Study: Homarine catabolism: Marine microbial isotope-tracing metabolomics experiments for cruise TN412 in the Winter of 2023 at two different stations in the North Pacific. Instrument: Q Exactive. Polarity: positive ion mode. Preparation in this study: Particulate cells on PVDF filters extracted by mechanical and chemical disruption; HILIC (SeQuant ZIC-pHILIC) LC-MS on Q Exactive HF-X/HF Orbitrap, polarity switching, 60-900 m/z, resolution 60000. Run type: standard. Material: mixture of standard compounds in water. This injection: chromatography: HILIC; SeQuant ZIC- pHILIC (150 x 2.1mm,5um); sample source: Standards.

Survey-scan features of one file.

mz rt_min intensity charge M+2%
168.069 1.36 3.3e4 - -
219.048 1.36 2.6e4 - -
112.175 1.38 2.8e4 - -
304.248 1.38 2.6e4 - -
112.051 1.38 2.6e4 - -
432.238 1.39 7.9e4 1 -
340.268 1.39 7.3e4 - -
258.156 1.39 3.0e4 - -
84.081 1.39 2.7e4 - -
196.080 1.39 2.4e4 - -
128.144 1.39 2.3e4 - -
340.029 1.39 2.3e4 - -
404.207 1.41 3.4e4 - -
399.109 1.41 2.6e4 - -
116.071 1.41 2.4e4 - -
151.097 1.41 2.2e4 - -
94.546 1.42 4.1e4 - -
274.057 1.42 4.0e4 - -
396.037 1.42 3.0e4 - -
256.165 1.42 2.9e4 - -
354.994 1.42 2.1e4 - -
73.077 1.44 5.8e4 - -
101.071 1.44 4.6e4 - -
87.056 1.44 4.0e4 - -
122.071 1.44 2.8e4 - -
84.056 1.44 2.5e4 - -
117.102 1.45 2.6e4 - -
266.007 1.45 2.5e4 - -
97.065 1.45 2.1e4 - -
387.180 1.47 2.9e4 - -
127.112 1.47 2.8e4 - -
150.027 1.47 2.6e4 - -
306.181 1.47 2.5e4 - -
239.149 1.47 2.2e4 - -
245.096 1.47 2.1e4 - -
226.053 1.47 2.0e4 - -
275.091 1.48 5.2e4 - -
226.180 1.48 2.3e4 - -
158.154 1.50 5.1e4 - -
192.138 1.50 3.1e4 - -
141.114 1.50 2.7e4 - -
223.097 1.50 2.4e4 - -
98.985 1.51 5.4e4 - -
234.185 1.51 2.9e4 - -
114.128 1.51 2.6e4 - -
127.087 1.51 2.3e4 - -
343.259 1.51 2.1e4 - -
364.109 1.53 2.4e4 - -
136.062 1.53 2.2e4 - -
183.078 1.55 6.0e4 - -
536.165 1.55 2.1e4 - -
288.290 1.55 2.1e4 - -
111.081 1.55 2.1e4 - -
207.018 1.55 2.0e4 - -
226.123 1.56 4.0e4 - -
167.107 1.56 2.7e4 - -
319.055 1.58 3.6e4 - -
105.070 1.58 3.0e4 - -
211.108 1.58 2.9e4 - -
239.149 1.58 2.6e4 - -
151.112 1.58 2.3e4 - -
93.045 1.59 2.8e4 - -
107.086 1.59 2.7e4 - -
407.151 1.59 2.6e4 - -
318.028 1.61 3.6e4 - -
708.512 1.61 2.4e4 - -
288.944 1.61 2.2e4 - -
294.952 1.62 6.5e4 - -
106.053 1.62 2.8e4 - -
151.097 1.62 2.4e4 - -
420.146 1.62 2.4e4 - -
98.061 1.62 2.3e4 - -
112.050 1.62 2.3e4 - -
142.004 1.62 2.1e4 - -
270.038 1.64 5.2e4 - -
256.133 1.64 2.7e4 - -
172.097 1.65 5.2e4 - -
213.094 1.65 3.8e4 - -
127.112 1.65 2.0e4 - -
112.051 1.67 4.1e4 - -
112.175 1.67 3.9e4 - -
313.996 1.67 2.7e4 - -
172.153 1.67 2.1e4 - -
160.097 1.68 6.2e4 - -
193.095 1.68 3.5e4 - -
116.071 1.68 3.3e4 - -
115.076 1.68 3.0e4 - -
339.088 1.68 2.7e4 - -
241.060 1.68 2.1e4 - -
365.207 1.68 2.1e4 - -
149.060 1.68 2.1e4 - -
123.117 1.68 2.0e4 - -
204.087 1.70 3.2e4 - -
183.065 1.71 4.1e4 - -
258.157 1.71 3.3e4 - -
196.080 1.71 2.5e4 - -
77.039 1.73 3.2e4 - -
142.123 1.73 2.8e4 - -
166.144 1.73 2.6e4 - -
84.081 1.73 2.3e4 - -
112.421 1.75 4.0e4 - -
144.138 1.75 2.5e4 - -
149.014 1.75 2.4e4 - -
358.201 1.75 2.1e4 - -
395.239 1.78 4.3e4 - -
84.064 1.78 4.2e4 - -
262.144 1.78 2.6e4 - -
340.029 1.78 2.6e4 - -
163.076 1.78 2.1e4 - -
407.150 1.78 2.1e4 - -
420.146 1.79 3.0e4 - -
166.975 1.79 2.8e4 - -
256.059 1.79 2.3e4 - -
143.154 1.79 2.2e4 - -
112.421 1.82 4.3e4 - -
382.130 1.82 3.3e4 - -
112.050 1.82 3.2e4 - -
125.090 1.82 2.1e4 - -
250.051 1.84 8.5e4 - -
313.996 1.84 2.4e4 - -
94.547 1.84 2.3e4 - -
73.065 1.85 1.0e5 - -
325.081 1.85 2.3e4 - -
151.112 1.85 2.3e4 - -
128.107 1.87 6.5e4 - -
101.060 1.87 2.9e4 - -
109.076 1.87 2.9e4 - -
350.181 1.88 9.0e4 - -
365.207 1.88 3.2e4 - -
65.027 1.88 2.8e4 - -
227.228 1.88 2.4e4 - -
230.140 1.88 2.1e4 - -
358.234 1.90 1.1e5 - -
130.065 1.90 5.7e4 - -
332.171 1.90 5.7e4 - -
195.088 1.90 4.6e4 - -
141.114 1.90 2.4e4 - -
93.022 1.91 7.1e4 - -
106.066 1.91 3.4e4 - -
112.050 1.91 3.1e4 - -
143.107 1.93 3.0e4 - -
432.238 1.93 2.8e4 - -
233.112 1.94 3.0e4 - -
239.148 1.94 2.3e4 - -
343.296 1.96 5.0e4 - -
223.097 1.96 3.1e4 - -
95.019 1.98 3.1e4 - -
165.068 1.99 2.6e4 - -
324.217 2.01 3.1e4 - -
359.237 2.01 3.0e4 - -
329.280 2.01 2.8e4 - -
87.056 2.01 2.2e4 - -
355.934 2.02 3.2e4 - -
226.180 2.02 3.2e4 - -
68.050 2.02 2.5e4 - -
244.191 2.04 2.7e4 - -
352.072 2.04 2.2e4 - -
135.102 2.05 1.1e5 - -
295.090 2.05 3.6e4 - -
215.164 2.05 2.2e4 - -
123.117 2.05 2.2e4 - -
293.093 2.07 8.1e4 - -
152.128 2.07 7.3e4 - -
112.051 2.07 2.6e4 - -
117.091 2.08 5.1e4 - -
240.171 2.10 2.5e4 - -
96.045 2.10 2.3e4 - -
560.263 2.11 6.8e4 - -
92.058 2.11 2.5e4 - -
583.339 2.13 9.8e4 1 -
74.061 2.13 8.4e4 - -
664.421 2.13 5.5e4 - -
304.248 2.13 2.8e4 - -
180.102 2.13 2.6e4 - -
93.045 2.13 2.3e4 - -
151.112 2.13 2.1e4 - -
766.279 2.14 4.9e4 - -
195.123 2.14 4.8e4 - -
429.279 2.14 4.7e4 - -
515.315 2.14 4.3e4 - -
223.097 2.14 2.8e4 - -
149.014 2.14 2.2e4 - -
384.359 2.16 3.8e4 - -
138.091 2.16 3.7e4 - -
500.295 2.16 3.2e4 - -
111.117 2.16 2.6e4 - -
619.362 2.17 5.8e4 1 -
114.128 2.17 4.2e4 - -
110.060 2.17 3.8e4 - -
105.070 2.17 2.5e4 - -
407.151 2.17 2.2e4 - -
181.026 2.19 3.6e4 - -
772.445 2.19 3.1e4 - -
117.102 2.21 3.1e4 - -
112.025 2.21 2.9e4 - -
160.097 2.21 2.3e4 - -
285.181 2.21 2.2e4 - -
536.325 2.22 1.1e5 1 -
609.418 2.22 3.9e4 - -
172.153 2.22 2.8e4 - -
728.390 2.22 2.1e4 - -
518.306 2.24 4.6e4 - -
313.143 2.24 3.1e4 - -
68.050 2.24 2.2e4 - -
554.255 2.24 2.2e4 - -
290.123 2.27 8.4e4 - -
353.192 2.27 4.6e4 - -
727.387 2.27 4.3e4 - -
444.270 2.27 3.2e4 - -
310.061 2.27 2.6e4 - -
102.055 2.27 2.3e4 - -
244.264 2.27 2.2e4 - -
308.134 2.28 9.1e4 - -
151.097 2.28 6.9e4 - -
103.087 2.28 5.5e4 - -
215.088 2.28 3.3e4 - -
316.285 2.28 3.3e4 - -
359.135 2.28 3.1e4 - -
248.164 2.28 3.1e4 - -
230.140 2.28 2.9e4 - -
170.129 2.28 2.6e4 - -
202.180 2.28 2.4e4 - -
98.061 2.28 2.2e4 - -
165.114 2.30 7.5e4 - -
230.248 2.30 6.4e4 - -
211.108 2.30 3.8e4 - -
206.140 2.30 3.6e4 - -
151.112 2.30 2.9e4 - -
127.087 2.30 2.7e4 - -
142.123 2.30 2.2e4 - -
99.092 2.30 2.1e4 - -
381.187 2.31 8.5e4 - -
172.097 2.31 2.4e4 - -
228.123 2.33 1.0e5 - -
139.018 2.33 5.4e4 - -
315.301 2.33 5.1e4 - -
394.190 2.33 3.9e4 - -
207.018 2.33 2.5e4 - -
160.023 2.33 2.5e4 - -
112.175 2.33 2.5e4 - -
142.052 2.33 2.4e4 - -
213.094 2.34 4.9e4 - -
87.056 2.34 2.9e4 - -
312.229 2.34 2.5e4 - -
139.050 2.34 2.5e4 - -
191.111 2.34 2.5e4 - -
151.087 2.34 2.1e4 - -
150.027 2.34 2.1e4 - -
75.056 2.36 8.4e4 - -
147.080 2.36 2.4e4 - -
141.113 2.36 2.3e4 - -
166.050 2.36 2.3e4 - -
142.086 2.37 1.1e5 - -
122.007 2.37 6.8e4 - -
329.280 2.37 4.1e4 - -
114.128 2.37 3.9e4 - -
330.264 2.37 2.8e4 - -
84.012 2.37 2.3e4 - -
84.045 2.37 2.1e4 - -
274.057 2.39 6.6e4 - -
249.145 2.39 5.4e4 - -
383.114 2.39 3.0e4 - -
223.097 2.39 2.5e4 - -
310.044 2.39 2.5e4 - -
109.076 2.39 2.5e4 - -
112.087 2.40 1.0e5 - -
100.025 2.40 6.2e4 - -
97.992 2.40 5.5e4 - -
110.072 2.40 5.1e4 - -
101.071 2.40 4.2e4 - -
126.092 2.40 4.1e4 - -
270.148 2.40 3.3e4 - -
125.082 2.40 3.0e4 - -
423.183 2.40 2.7e4 - -
122.071 2.40 2.3e4 - -
73.085 2.40 2.2e4 - -
112.062 2.42 7.1e4 - -
95.050 2.42 5.4e4 - -
186.076 2.42 4.2e4 - -
97.065 2.42 3.1e4 - -
199.049 2.42 2.5e4 - -
207.059 2.42 2.4e4 - -
257.267 2.42 2.3e4 - -
213.094 2.44 5.4e4 - -
169.122 2.44 3.2e4 - -
155.107 2.44 2.9e4 - -
158.081 2.44 2.4e4 - -
186.124 2.44 2.2e4 - -
92.058 2.44 2.2e4 - -
105.074 2.45 5.8e4 - -
186.944 2.45 4.0e4 - -
188.128 2.45 2.1e4 - -
97.040 2.47 2.7e4 - -
273.127 2.47 2.0e4 - -
112.421 2.48 3.5e4 - -
93.045 2.48 3.0e4 - -
116.071 2.48 2.8e4 - -
160.023 2.48 2.7e4 - -
156.991 2.48 2.3e4 - -
89.108 2.50 8.6e4 - -
445.165 2.50 4.4e4 - -
147.081 2.50 2.1e4 - -
112.087 2.51 6.8e4 - -
212.033 2.51 5.4e4 - -
217.107 2.51 4.6e4 - -
352.072 2.51 3.0e4 - -
111.067 2.51 2.7e4 - -
172.097 2.51 2.5e4 - -
365.208 2.51 2.1e4 - -
178.986 2.51 2.1e4 - -
275.091 2.53 9.6e4 - -
216.095 2.53 4.5e4 - -
181.031 2.53 4.4e4 - -
112.050 2.53 2.8e4 - -
104.037 2.53 2.3e4 - -
163.076 2.54 2.3e4 - -
111.081 2.54 2.3e4 - -
141.113 2.56 3.2e4 - -
143.049 2.56 3.2e4 - -
193.002 2.56 2.0e4 - -
166.975 2.57 2.9e4 - -
277.088 2.57 2.5e4 - -
285.181 2.57 2.4e4 - -
310.044 2.59 2.7e4 - -
84.012 2.59 2.6e4 - -
708.511 2.60 2.3e4 - -
101.060 2.62 2.6e4 - -
226.053 2.62 2.4e4 - -
144.928 2.63 3.6e4 - -
340.029 2.65 2.6e4 - -
84.081 2.65 2.6e4 - -
148.112 2.65 2.2e4 - -
82.538 2.66 6.1e4 - -
120.972 2.66 4.0e4 - -
62.982 2.66 3.5e4 - -
89.060 2.66 3.2e4 - -
256.059 2.66 3.2e4 - -
107.086 2.66 2.8e4 - -
230.140 2.66 2.8e4 - -
396.037 2.68 3.4e4 - -
125.060 2.68 3.0e4 - -
108.081 2.68 2.9e4 - -
219.048 2.68 2.9e4 - -
74.061 2.70 9.0e4 - -
96.045 2.71 4.8e4 - -
235.081 2.73 5.3e4 - -
233.112 2.73 3.6e4 - -
257.267 2.73 2.8e4 - -
207.018 2.73 2.2e4 - -
112.421 2.74 4.1e4 - -
163.075 2.74 2.9e4 - -
155.012 2.74 2.8e4 - -
150.027 2.74 2.3e4 - -
373.036 2.76 1.1e5 - -
124.053 2.76 8.1e4 - -
279.159 2.76 4.2e4 - -
109.076 2.79 3.3e4 - -
340.348 2.79 2.4e4 - -
310.311 2.79 2.3e4 - -
125.062 2.79 2.1e4 - -
234.185 2.80 3.6e4 - -
112.051 2.80 2.2e4 - -
423.183 2.82 2.7e4 - -
142.004 2.82 2.1e4 - -
114.128 2.83 3.3e4 - -
65.027 2.83 2.9e4 - -
312.040 2.86 3.6e4 - -
339.088 2.86 3.0e4 - -
310.926 2.86 2.0e4 - -
109.102 2.88 3.2e4 - -
97.076 2.90 4.7e4 - -
217.089 2.91 4.1e4 - -
141.113 2.91 2.7e4 - -
335.978 2.91 2.6e4 - -
398.994 2.91 2.6e4 - -
383.114 2.93 2.2e4 - -
355.934 2.94 6.8e4 - -
318.028 2.94 4.1e4 - -
266.007 2.94 2.9e4 - -
112.421 2.96 4.9e4 - -
142.123 2.96 2.5e4 - -
357.967 2.96 2.5e4 - -
382.130 2.96 2.3e4 - -
151.112 2.96 2.1e4 - -
392.288 2.97 4.6e4 - -
142.086 2.97 3.3e4 - -
127.112 2.97 2.4e4 - -
97.065 2.97 2.4e4 - -
215.164 2.97 2.2e4 - -
89.072 2.99 4.2e4 - -
66.035 2.99 2.7e4 - -
96.045 2.99 2.4e4 - -
116.071 3.00 2.8e4 - -
155.107 3.00 2.5e4 - -
319.055 3.00 2.4e4 - -
170.027 3.00 2.0e4 - -
131.118 3.02 4.0e4 - -
256.166 3.02 3.9e4 - -
256.059 3.02 2.3e4 - -
112.421 3.03 4.4e4 - -
